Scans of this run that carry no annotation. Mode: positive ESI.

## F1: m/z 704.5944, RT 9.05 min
135.1196 -> 1 | 147.1175 -> 2 | 149.1325 -> 1 | 161.1331 -> 3 | 165.1705 -> 1 |
175.1492 -> 1 | 184.0744 -> 2 | 189.1643 -> 1 | 201.1695 -> 1 | 203.1792 -> 1 |
215.1781 -> 1 | 217.1928 -> 1 | 233.2310 -> 1 | 243.2100 -> 1 | 257.2252 -> 1 |
259.2401 -> 2 | 287.2779 -> 2 | 301.2170 -> 4 | 367.3363 -> 4 | 369.3500 -> 100 |
669.5535 -> 18 | 686.5822 -> 2

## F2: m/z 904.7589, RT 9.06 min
184.0739 -> 9 | 275.1996 -> 2 | 293.2101 -> 19 | 577.5164 -> 56 | 605.4733 -> 59 |
613.4791 -> 1 | 621.3112 -> 2 | 621.4645 -> 2 | 631.4887 -> 100 | 710.3723 -> 2 |
787.6393 -> 2 | 851.6959 -> 1 | 869.7180 -> 8 | 887.5703 -> 19 | 887.7254 -> 19 |
901.8364 -> 1

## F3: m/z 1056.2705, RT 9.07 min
147.0679 -> 2 | 207.0344 -> 2 | 221.0830 -> 8 | 225.0403 -> 2 | 281.0531 -> 1 |
295.1092 -> 2 | 355.0685 -> 3 | 429.0794 -> 2 | 460.9441 -> 1 | 475.0107 -> 1 |
503.0964 -> 2 | 534.9477 -> 2 | 549.0184 -> 3 | 594.9459 -> 2 | 605.4829 -> 2 |
608.9854 -> 2 | 623.0408 -> 2 | 631.4913 -> 1 | 668.9696 -> 2 | 682.9944 -> 6 |
683.0161 -> 2 | 757.0213 -> 6 | 771.0762 -> 5 | 831.0434 -> 1 | 845.0698 -> 6 |
845.0923 -> 6 | 845.1246 -> 2 | 861.7463 -> 1 | 933.1618 -> 50 | 949.1967 -> 32 |
1007.1633 -> 2 | 1007.1917 -> 2 | 1039.2145 -> 1 | 1039.2280 -> 3 | 1039.2633 -> 5 |
1056.2711 -> 100

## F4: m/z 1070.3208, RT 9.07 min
195.0338 -> 1 | 207.0297 -> 1 | 223.0647 -> 1 | 237.0837 -> 3 | 266.9918 -> 2 |
281.0486 -> 3 | 297.0850 -> 1 | 299.0536 -> 1 | 341.0127 -> 2 | 355.0687 -> 15 |
359.0218 -> 2 | 371.0968 -> 15 | 429.0919 -> 8 | 445.1203 -> 12 | 503.0949 -> 3 |
519.1178 -> 1 | 519.1532 -> 3 | 651.1373 -> 1 | 725.1537 -> 3 | 741.2018 -> 2 |
834.2176 -> 2 | 876.6584 -> 3 | 876.6990 -> 5 | 1070.3213 -> 100

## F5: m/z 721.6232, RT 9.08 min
59.0634 -> 8 | 122.1037 -> 1 | 123.1163 -> 1 | 135.1166 -> 1 | 175.1467 -> 1 |
176.1525 -> 1 | 184.0711 -> 2 | 217.2016 -> 1 | 262.2546 -> 1 | 266.2915 -> 1 |
290.2779 -> 1 | 317.2171 -> 2 | 326.2353 -> 1 | 335.2165 -> 1 | 336.2216 -> 1 |
337.2768 -> 2 | 369.3533 -> 21 | 370.3528 -> 25 | 374.2815 -> 1 | 397.2799 -> 1 |
451.2153 -> 3 | 576.5069 -> 1 | 580.5199 -> 1 | 580.5411 -> 3 | 606.5632 -> 3 |
616.6283 -> 1 | 622.6400 -> 3 | 634.6401 -> 5 | 658.6277 -> 1 | 686.5491 -> 1 |
686.5654 -> 4 | 686.6052 -> 2 | 686.6199 -> 2 | 686.6420 -> 1 | 704.5643 -> 7 |
721.6166 -> 100

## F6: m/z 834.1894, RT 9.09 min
147.0659 -> 5 | 207.0321 -> 5 | 221.0844 -> 27 | 222.0851 -> 8 | 223.0819 -> 8 |
266.9999 -> 6 | 268.9962 -> 4 | 281.0515 -> 40 | 282.0520 -> 16 | 283.0491 -> 18 |
295.1020 -> 5 | 299.0620 -> 6 | 326.9645 -> 3 | 341.0175 -> 13 | 342.0176 -> 7 |
343.0155 -> 8 | 355.0692 -> 100 | 356.0704 -> 59 | 357.0677 -> 79 | 400.9836 -> 4 |
402.9825 -> 3 | 415.0350 -> 11 | 416.0356 -> 7 | 417.0334 -> 12 | 429.0867 -> 15 |
430.0878 -> 10 | 431.0852 -> 17 | 491.0537 -> 4 | 503.1040 -> 11 | 504.1045 -> 8 |
505.1038 -> 23 | 577.1232 -> 4 | 578.1229 -> 4 | 579.1203 -> 13 | 817.2078 -> 11 |
831.5483 -> 5

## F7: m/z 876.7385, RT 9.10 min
59.0639 -> 100 | 60.0665 -> 10 | 184.0732 -> 45 | 275.1999 -> 6 | 549.4831 -> 23 |
563.4955 -> 16 | 573.4852 -> 8 | 577.4421 -> 16 | 577.5107 -> 31 | 579.4492 -> 4 |
599.4878 -> 10 | 599.5227 -> 5 | 601.5201 -> 5 | 603.4537 -> 20 | 603.5268 -> 15 |
605.4736 -> 14 | 631.4785 -> 9 | 816.5899 -> 6 | 817.6017 -> 9 | 823.7256 -> 7 |
827.4625 -> 5 | 841.7166 -> 69 | 841.7880 -> 5 | 859.6826 -> 8 | 859.7217 -> 6

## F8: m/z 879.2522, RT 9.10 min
59.0638 -> 5 | 184.0744 -> 6 | 597.4886 -> 1 | 685.5438 -> 3 | 695.6253 -> 1 |
819.5690 -> 1 | 819.6046 -> 1 | 820.6005 -> 1 | 820.6337 -> 1 | 861.7224 -> 1 |
862.7130 -> 1 | 879.2570 -> 100

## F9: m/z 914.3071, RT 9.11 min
100.1133 -> 2 | 261.2197 -> 2 | 339.2878 -> 1 | 575.4964 -> 2 | 576.5033 -> 2 |
577.5002 -> 1 | 597.4821 -> 13 | 599.4974 -> 11 | 601.5165 -> 9 | 856.7036 -> 3 |
861.7206 -> 3 | 878.6990 -> 1 | 878.7316 -> 3 | 879.7350 -> 100 | 896.7509 -> 1 |
914.3157 -> 16

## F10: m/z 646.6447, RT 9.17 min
147.1179 -> 1 | 161.1316 -> 1 | 162.1397 -> 1 | 252.2663 -> 4 | 264.2686 -> 29 |
277.2137 -> 1 | 278.2194 -> 1 | 278.2838 -> 6 | 282.2796 -> 4 | 292.2993 -> 2 |
296.2947 -> 1 | 367.3369 -> 1 | 368.3399 -> 1 | 369.3501 -> 7 | 370.3560 -> 11 |
611.4788 -> 1 | 616.6295 -> 1 | 616.6630 -> 1 | 628.6369 -> 9 | 629.4064 -> 1 |
629.4370 -> 1 | 629.5698 -> 1 | 644.5481 -> 1 | 646.6459 -> 100

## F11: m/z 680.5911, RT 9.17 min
59.0632 -> 2 | 135.1179 -> 1 | 147.1171 -> 2 | 149.1329 -> 1 | 161.1321 -> 2 |
175.1492 -> 1 | 215.1806 -> 1 | 233.2266 -> 1 | 243.2101 -> 2 | 257.2258 -> 1 |
259.2410 -> 2 | 277.2166 -> 3 | 287.2730 -> 2 | 367.3346 -> 13 | 369.3513 -> 100 |
383.3309 -> 2 | 439.2025 -> 2 | 495.2618 -> 11 | 551.3246 -> 11 | 607.3876 -> 14 |
635.6482 -> 1 | 645.5577 -> 37 | 662.6558 -> 3 | 662.6818 -> 1 | 663.4493 -> 45 |
663.5556 -> 1 | 680.5901 -> 18

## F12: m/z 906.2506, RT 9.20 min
184.0733 -> 20 | 221.0818 -> 9 | 281.0506 -> 4 | 295.1028 -> 3 | 341.0158 -> 3 |
355.0707 -> 7 | 429.0851 -> 5 | 489.0526 -> 2 | 534.9745 -> 3 | 577.1210 -> 3 |
577.5175 -> 4 | 578.5157 -> 5 | 579.5266 -> 5 | 595.4586 -> 4 | 595.4841 -> 3 |
597.4832 -> 15 | 606.4802 -> 4 | 608.9930 -> 3 | 614.4703 -> 3 | 623.0349 -> 6 |
631.4854 -> 4 | 632.5043 -> 6 | 697.0604 -> 3 | 711.1047 -> 6 | 711.5648 -> 7 |
712.5704 -> 9 | 785.1205 -> 4 | 870.7106 -> 4 | 871.7267 -> 9 | 873.1913 -> 28 |
888.7426 -> 3 | 889.2286 -> 20 | 889.6768 -> 4 | 889.7314 -> 3 | 903.7861 -> 2 |
906.2549 -> 100

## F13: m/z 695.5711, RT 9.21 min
59.0634 -> 1 | 91.0559 -> 1 | 111.1188 -> 1 | 121.1011 -> 1 | 147.1198 -> 1 |
161.1340 -> 3 | 175.1495 -> 2 | 253.2741 -> 1 | 283.1767 -> 1 | 287.2656 -> 2 |
291.2080 -> 2 | 311.2344 -> 1 | 327.2357 -> 6 | 327.2916 -> 1 | 328.2919 -> 2 |
369.3506 -> 41 | 370.3448 -> 1 | 407.2572 -> 2 | 408.2653 -> 2 | 449.4248 -> 1 |
580.5365 -> 93 | 660.4429 -> 2 | 660.5317 -> 1 | 660.5980 -> 5 | 677.6915 -> 4 |
678.4927 -> 2 | 678.5220 -> 2 | 695.5737 -> 100

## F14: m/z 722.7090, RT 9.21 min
59.0627 -> 11 | 365.3162 -> 3 | 369.3497 -> 8 | 423.3363 -> 4 | 423.3524 -> 2 |
425.3534 -> 6 | 425.3714 -> 2 | 435.3507 -> 3 | 437.3594 -> 3 | 439.3719 -> 2 |
449.3636 -> 8 | 451.3715 -> 4 | 463.3722 -> 4 | 465.3928 -> 5 | 477.3932 -> 5 |
505.4113 -> 4 | 521.4506 -> 12 | 521.4771 -> 2 | 535.4693 -> 2 | 549.4858 -> 3 |
561.4799 -> 2 | 563.5018 -> 7 | 575.4857 -> 2 | 575.5099 -> 4 | 589.5271 -> 5 |
607.5743 -> 2 | 646.6360 -> 4 | 669.4976 -> 2 | 687.4709 -> 6 | 704.6927 -> 5 |
705.4968 -> 10 | 705.5681 -> 3 | 705.6617 -> 2 | 720.3450 -> 2 | 720.4271 -> 2 |
722.7076 -> 100

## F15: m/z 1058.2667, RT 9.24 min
221.0835 -> 7 | 222.0868 -> 1 | 281.0551 -> 2 | 341.0184 -> 1 | 383.3348 -> 2 |
534.9624 -> 1 | 535.9703 -> 2 | 551.0229 -> 1 | 610.9857 -> 3 | 668.9601 -> 2 |
669.9509 -> 2 | 670.9556 -> 3 | 683.0029 -> 1 | 684.0009 -> 2 | 684.9968 -> 3 |
685.0234 -> 1 | 758.0204 -> 2 | 758.0455 -> 1 | 759.0216 -> 9 | 771.0726 -> 1 |
772.0655 -> 2 | 773.0683 -> 6 | 846.0945 -> 3 | 847.0522 -> 1 | 847.0891 -> 14 |
933.1599 -> 2 | 934.1430 -> 3 | 934.1849 -> 3 | 935.1608 -> 52 | 949.1902 -> 1 |
950.1971 -> 4 | 951.1967 -> 53 | 1023.2475 -> 2 | 1041.2317 -> 12 | 1041.2853 -> 2 |
1058.2668 -> 100

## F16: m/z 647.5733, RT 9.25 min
95.0905 -> 1 | 119.0824 -> 1 | 147.1174 -> 2 | 149.1324 -> 1 | 189.1655 -> 3 |
195.0408 -> 2 | 201.1662 -> 1 | 203.1712 -> 2 | 215.1731 -> 2 | 243.2093 -> 2 |
279.2139 -> 1 | 279.2331 -> 7 | 317.2405 -> 1 | 347.1809 -> 7 | 359.2880 -> 4 |
367.3381 -> 6 | 369.3488 -> 30 | 371.2952 -> 2 | 439.3555 -> 2 | 441.2819 -> 5 |
493.4098 -> 2 | 535.4450 -> 3 | 629.6484 -> 1 | 647.5695 -> 100

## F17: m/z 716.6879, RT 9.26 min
59.0639 -> 36 | 714.3991 -> 1 | 716.6876 -> 100

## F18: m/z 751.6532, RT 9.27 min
59.0631 -> 14 | 365.1480 -> 1 | 365.1618 -> 5 | 369.3541 -> 1 | 383.1559 -> 2 |
495.4543 -> 1 | 610.5225 -> 1 | 710.3427 -> 1 | 710.3745 -> 3 | 710.3976 -> 1 |
734.5140 -> 1 | 734.5454 -> 1 | 751.6498 -> 100

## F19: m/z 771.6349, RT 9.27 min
59.0637 -> 24 | 114.0933 -> 72 | 184.0754 -> 49 | 195.0356 -> 15 | 352.2138 -> 51 |
360.3496 -> 27 | 370.2257 -> 73 | 431.2826 -> 86 | 640.6066 -> 27 | 640.6287 -> 92 |
689.5555 -> 29 | 709.5509 -> 39 | 711.5561 -> 58 | 711.5851 -> 100 | 729.5718 -> 29 |
729.5984 -> 10 | 736.5320 -> 20 | 753.5646 -> 30 | 753.5867 -> 40

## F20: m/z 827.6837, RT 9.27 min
59.0633 -> 7 | 170.1246 -> 2 | 184.0728 -> 11 | 487.2986 -> 5 | 505.3199 -> 1 |
537.4993 -> 4 | 538.4790 -> 3 | 551.5085 -> 1 | 571.4729 -> 1 | 680.6097 -> 1 |
681.6171 -> 2 | 767.5287 -> 1 | 767.5805 -> 10 | 767.6024 -> 3 | 767.6409 -> 2 |
767.7523 -> 1 | 769.6085 -> 5 | 810.6565 -> 2 | 827.6881 -> 100

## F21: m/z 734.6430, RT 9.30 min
59.0666 -> 1 | 135.1138 -> 1 | 149.1023 -> 1 | 184.0733 -> 9 | 203.1832 -> 1 |
205.1574 -> 1 | 229.1912 -> 1 | 243.2114 -> 3 | 273.2534 -> 1 | 303.2284 -> 1 |
313.2816 -> 1 | 360.3439 -> 3 | 369.3507 -> 26 | 369.3742 -> 1 | 437.3581 -> 4 |
461.3576 -> 12 | 461.3798 -> 2 | 467.3983 -> 2 | 480.4912 -> 2 | 495.4218 -> 1 |
495.4313 -> 2 | 549.4716 -> 1 | 551.5073 -> 39 | 575.4906 -> 9 | 640.6157 -> 3 |
641.6279 -> 22 | 671.5652 -> 6 | 696.5892 -> 4 | 699.6041 -> 1 | 699.6503 -> 2 |
717.5765 -> 1 | 734.6385 -> 100

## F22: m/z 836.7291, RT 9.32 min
184.0728 -> 1 | 357.0599 -> 1 | 491.4088 -> 2 | 493.3743 -> 1 | 515.4081 -> 3 |
517.4243 -> 1 | 519.4268 -> 1 | 519.4424 -> 1 | 521.4563 -> 5 | 523.4678 -> 11 |
535.4338 -> 2 | 537.4501 -> 20 | 539.4011 -> 1 | 541.4205 -> 1 | 547.4636 -> 1 |
549.4824 -> 15 | 551.4962 -> 6 | 563.4654 -> 34 | 565.4778 -> 5 | 577.5152 -> 8 |
591.4924 -> 12 | 593.5362 -> 1 | 595.4816 -> 1 | 597.4736 -> 2 | 601.5128 -> 2 |
619.5268 -> 4 | 625.5107 -> 1 | 640.6243 -> 2 | 716.5569 -> 2 | 776.5701 -> 4 |
776.6041 -> 1 | 777.5936 -> 1 | 801.6678 -> 1 | 819.6251 -> 1 | 819.6931 -> 13 |
836.7241 -> 100

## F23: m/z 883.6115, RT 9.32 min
116.9656 -> 6 | 184.0732 -> 15 | 195.0372 -> 99 | 338.2754 -> 4 | 551.5179 -> 4 |
561.4534 -> 3 | 571.4628 -> 9 | 571.4838 -> 3 | 572.4712 -> 21 | 573.4807 -> 16 |
574.4872 -> 41 | 585.4570 -> 7 | 586.4648 -> 3 | 596.4735 -> 6 | 597.4716 -> 4 |
598.4786 -> 6 | 599.4924 -> 6 | 600.4977 -> 19 | 623.5085 -> 3 | 624.5094 -> 8 |
651.5498 -> 3 | 652.5300 -> 5 | 689.5663 -> 14 | 779.5872 -> 10 | 823.5986 -> 3 |
848.6488 -> 2 | 848.6781 -> 10 | 865.5981 -> 3 | 865.6183 -> 2 | 866.6841 -> 32 |
883.6151 -> 100

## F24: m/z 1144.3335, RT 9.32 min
221.0807 -> 2 | 267.0016 -> 1 | 281.0529 -> 2 | 285.0106 -> 1 | 324.9834 -> 1 |
326.9773 -> 1 | 341.0177 -> 5 | 355.0713 -> 12 | 371.1013 -> 19 | 415.0449 -> 1 |
429.0862 -> 11 | 445.1194 -> 9 | 474.9898 -> 1 | 503.1073 -> 4 | 519.1371 -> 2 |
593.1500 -> 1 | 667.1835 -> 1 | 667.1999 -> 1 | 741.1807 -> 1 | 1144.3416 -> 100

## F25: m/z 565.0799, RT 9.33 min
116.9686 -> 2 | 195.0366 -> 24 | 268.9515 -> 2 | 310.9969 -> 5 | 329.0067 -> 12 |
353.0430 -> 3 | 371.0549 -> 100 | 565.0797 -> 6

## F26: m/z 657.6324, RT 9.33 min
109.1058 -> 1 | 195.0372 -> 4 | 310.0426 -> 9 | 359.3422 -> 22 | 384.3239 -> 4 |
440.3821 -> 9 | 592.3611 -> 8 | 597.2586 -> 5 | 639.5853 -> 5 | 639.6240 -> 100 |
640.5699 -> 4

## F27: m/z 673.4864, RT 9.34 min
57.0758 -> 2 | 97.1074 -> 1 | 137.1321 -> 1 | 175.1467 -> 1 | 190.1707 -> 1 |
195.0334 -> 1 | 244.2170 -> 2 | 281.2873 -> 3 | 305.2570 -> 3 | 358.3395 -> 13 |
367.3237 -> 6 | 368.3560 -> 2 | 369.3496 -> 26 | 370.3539 -> 18 | 371.3583 -> 8 |
479.3108 -> 3 | 479.3262 -> 3 | 638.6147 -> 100 | 656.4249 -> 4 | 656.4753 -> 2

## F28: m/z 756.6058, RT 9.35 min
184.0758 -> 4 | 337.2395 -> 20 | 355.2527 -> 6 | 360.3658 -> 1 | 397.2801 -> 1 |
397.3052 -> 1 | 416.3118 -> 3 | 525.4838 -> 1 | 633.5472 -> 2 | 641.5777 -> 1 |
696.5863 -> 39 | 697.5830 -> 1 | 714.5867 -> 2 | 756.6007 -> 100

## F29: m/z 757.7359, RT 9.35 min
83.0883 -> 2 | 100.1134 -> 34 | 184.0752 -> 8 | 337.2425 -> 20 | 338.2423 -> 11 |
341.0043 -> 2 | 355.2535 -> 9 | 356.2537 -> 9 | 397.2718 -> 2 | 398.2964 -> 4 |
696.5919 -> 11 | 697.5859 -> 46 | 697.6315 -> 8 | 715.6146 -> 5 | 755.1557 -> 4 |
757.7379 -> 100

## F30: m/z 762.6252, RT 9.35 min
184.0738 -> 4 | 261.2196 -> 2 | 263.2371 -> 4 | 265.2524 -> 2 | 463.3760 -> 50 |
465.3918 -> 100 | 467.4062 -> 17 | 489.3929 -> 15 | 491.4049 -> 35 | 493.4243 -> 2 |
517.4242 -> 25 | 519.4390 -> 16 | 545.4532 -> 34 | 547.4695 -> 11 | 573.4844 -> 31 |
575.4994 -> 13 | 601.5150 -> 50 | 680.6151 -> 23 | 702.5984 -> 3 | 727.6241 -> 3 |
745.6294 -> 17

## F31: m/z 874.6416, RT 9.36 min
184.0719 -> 1 | 195.0362 -> 4 | 196.0409 -> 2 | 217.0188 -> 41 | 559.4785 -> 1 |
561.4749 -> 2 | 563.4949 -> 2 | 575.4602 -> 3 | 575.4969 -> 7 | 577.4990 -> 4 |
577.5198 -> 2 | 578.5093 -> 2 | 579.5079 -> 2 | 589.4751 -> 3 | 589.5002 -> 1 |
601.4707 -> 2 | 601.5209 -> 3 | 603.4710 -> 2 | 615.5038 -> 4 | 617.5063 -> 1 |
680.6138 -> 100 | 687.5734 -> 1 | 768.6050 -> 1 | 814.5537 -> 1 | 815.5691 -> 1 |
857.7267 -> 26 | 857.7973 -> 1 | 874.6498 -> 84

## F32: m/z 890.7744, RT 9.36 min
243.2102 -> 2 | 261.2216 -> 6 | 339.2903 -> 1 | 573.4851 -> 19 | 575.4995 -> 4 |
576.5052 -> 2 | 577.5156 -> 26 | 590.4829 -> 2 | 591.4907 -> 4 | 592.4952 -> 2 |
593.5034 -> 3 | 599.5021 -> 25 | 601.5161 -> 4 | 603.5267 -> 2 | 616.4999 -> 3 |
617.5026 -> 3 | 837.7276 -> 7 | 855.7395 -> 100 | 872.7621 -> 1 | 873.7434 -> 4 |
890.7739 -> 57

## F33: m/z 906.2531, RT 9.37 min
73.0492 -> 1 | 147.0665 -> 4 | 149.0453 -> 2 | 207.0329 -> 7 | 221.0849 -> 22 |
225.0436 -> 3 | 239.0952 -> 2 | 266.9997 -> 5 | 281.0516 -> 24 | 285.0102 -> 1 |
295.1035 -> 12 | 299.0623 -> 5 | 326.9653 -> 2 | 341.0175 -> 23 | 355.0692 -> 52 |
359.0281 -> 6 | 369.1215 -> 5 | 371.1015 -> 1 | 400.9850 -> 5 | 415.0368 -> 11 |
427.7217 -> 1 | 429.0869 -> 70 | 475.0015 -> 2 | 489.0544 -> 6 | 503.1069 -> 16 |
563.0719 -> 2 | 577.1236 -> 6 | 651.1423 -> 6 | 873.1970 -> 1 | 889.2285 -> 12 |
903.3453 -> 5 | 906.2522 -> 100

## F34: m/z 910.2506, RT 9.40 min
147.0665 -> 1 | 207.0330 -> 1 | 209.0315 -> 1 | 221.0853 -> 4 | 222.0863 -> 2 |
223.0828 -> 3 | 281.0522 -> 3 | 282.0528 -> 2 | 283.0499 -> 3 | 284.0508 -> 1 |
295.1044 -> 1 | 296.1057 -> 1 | 297.1021 -> 1 | 341.0184 -> 3 | 342.0190 -> 2 |
343.0165 -> 5 | 344.0157 -> 2 | 345.0146 -> 1 | 355.0711 -> 8 | 356.0720 -> 7 |
357.0689 -> 13 | 358.0692 -> 5 | 359.0665 -> 3 | 417.0351 -> 1 | 429.0890 -> 8 |
430.0898 -> 9 | 431.0876 -> 20 | 432.0882 -> 9 | 433.0855 -> 7 | 505.1050 -> 2 |
506.1063 -> 1 | 507.1030 -> 1 | 655.1403 -> 1 | 893.2245 -> 4 | 907.3295 -> 1 |
910.2506 -> 100

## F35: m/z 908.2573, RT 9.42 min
147.0660 -> 1 | 207.0323 -> 2 | 221.0846 -> 9 | 222.0849 -> 3 | 223.0817 -> 2 |
266.9991 -> 2 | 281.0512 -> 9 | 282.0516 -> 3 | 283.0490 -> 4 | 295.1030 -> 3 |
296.1030 -> 1 | 297.1004 -> 1 | 299.0614 -> 1 | 341.0179 -> 9 | 342.0177 -> 5 |
343.0157 -> 6 | 355.0693 -> 26 | 356.0704 -> 14 | 357.0677 -> 17 | 359.0276 -> 1 |
369.1216 -> 1 | 415.0353 -> 2 | 416.0350 -> 1 | 417.0318 -> 2 | 429.0871 -> 31 |
430.0888 -> 20 | 431.0859 -> 29 | 491.0522 -> 1 | 503.1043 -> 2 | 504.1052 -> 2 |
505.1028 -> 4 | 579.1200 -> 1 | 653.1386 -> 2 | 891.2247 -> 6 | 905.3193 -> 3 |
908.2495 -> 100

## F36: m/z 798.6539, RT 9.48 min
161.1330 -> 2 | 184.0732 -> 3 | 217.0174 -> 11 | 313.2749 -> 1 | 411.0462 -> 18 |
499.3742 -> 3 | 501.3922 -> 8 | 520.5004 -> 1 | 525.3905 -> 12 | 527.4064 -> 2 |
575.5010 -> 29 | 577.5154 -> 5 | 587.0623 -> 1 | 605.0739 -> 6 | 738.4467 -> 1 |
738.5330 -> 1 | 747.5070 -> 1 | 780.5554 -> 2 | 781.6155 -> 1 | 781.6916 -> 1 |
798.6544 -> 100

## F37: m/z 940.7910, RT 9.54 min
201.1623 -> 1 | 267.2091 -> 3 | 285.2208 -> 7 | 337.2697 -> 1 | 339.2902 -> 2 |
577.5179 -> 12 | 579.5306 -> 1 | 591.4991 -> 1 | 595.4697 -> 2 | 601.5147 -> 3 |
603.5313 -> 39 | 605.5484 -> 4 | 617.5117 -> 1 | 619.5278 -> 3 | 621.4854 -> 6 |
623.4983 -> 15 | 625.5187 -> 5 | 627.5363 -> 1 | 641.5073 -> 4 | 643.5229 -> 2 |
649.5104 -> 1 | 667.5253 -> 2 | 746.6084 -> 1 | 887.7352 -> 1 | 905.7532 -> 89 |
922.7761 -> 2 | 923.7587 -> 9 | 940.7848 -> 100

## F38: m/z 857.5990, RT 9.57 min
59.0646 -> 18 | 184.0727 -> 24 | 195.0366 -> 100 | 261.2200 -> 7 | 454.3554 -> 6 |
465.3823 -> 4 | 510.4532 -> 9 | 551.5250 -> 4 | 573.4724 -> 6 | 579.5272 -> 12 |
601.5132 -> 21 | 762.4727 -> 8 | 762.5153 -> 31 | 774.5365 -> 36 | 792.5396 -> 30 |
792.5646 -> 6 | 797.5684 -> 13 | 822.5787 -> 7 | 822.6079 -> 5 | 839.5628 -> 4 |
839.7182 -> 4 | 840.6039 -> 5 | 840.6687 -> 24

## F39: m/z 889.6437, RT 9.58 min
195.0368 -> 30 | 260.2129 -> 2 | 277.2197 -> 7 | 278.2188 -> 3 | 315.1933 -> 3 |
543.4444 -> 3 | 570.4554 -> 3 | 572.4802 -> 5 | 574.4934 -> 5 | 575.5008 -> 13 |
576.5009 -> 32 | 577.5181 -> 19 | 578.5204 -> 26 | 588.4726 -> 5 | 589.4794 -> 13 |
590.4790 -> 32 | 590.5540 -> 3 | 591.4910 -> 11 | 592.4946 -> 22 | 597.4756 -> 3 |
598.4877 -> 9 | 602.5062 -> 6 | 602.5287 -> 4 | 603.5245 -> 3 | 604.5358 -> 3 |
615.4977 -> 27 | 616.4984 -> 61 | 618.5320 -> 6 | 621.4895 -> 2 | 624.5088 -> 3 |
769.6086 -> 4 | 836.7258 -> 3 | 854.7277 -> 17 | 871.7260 -> 3 | 872.7337 -> 100 |
872.8609 -> 3

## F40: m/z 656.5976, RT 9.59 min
135.1191 -> 2 | 147.1187 -> 2 | 161.1329 -> 4 | 175.1482 -> 1 | 189.1623 -> 1 |
217.1980 -> 1 | 229.1913 -> 2 | 243.2080 -> 3 | 245.2391 -> 1 | 247.2403 -> 1 |
253.2248 -> 2 | 257.2275 -> 2 | 259.2399 -> 1 | 271.2264 -> 4 | 369.3502 -> 100 |
383.3080 -> 2 | 439.3767 -> 3 | 591.3743 -> 5 | 621.4463 -> 2 | 639.4277 -> 2 |
639.5686 -> 12 | 656.5927 -> 21

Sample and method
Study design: Serum from breast cancer patients was profiled by untargeted metabolomics and lipidomics before and after 3 months of aromatase inhibitor therapy. Half of the patients stopped treatment within 6 months because of arthralgia; the other half stayed on therapy for at least 24 months without significant arthralgia. The aim is to find the effects of therapy and profile changes linked to symptoms.
Sample: run type: pooled QC; method: positive mode
Data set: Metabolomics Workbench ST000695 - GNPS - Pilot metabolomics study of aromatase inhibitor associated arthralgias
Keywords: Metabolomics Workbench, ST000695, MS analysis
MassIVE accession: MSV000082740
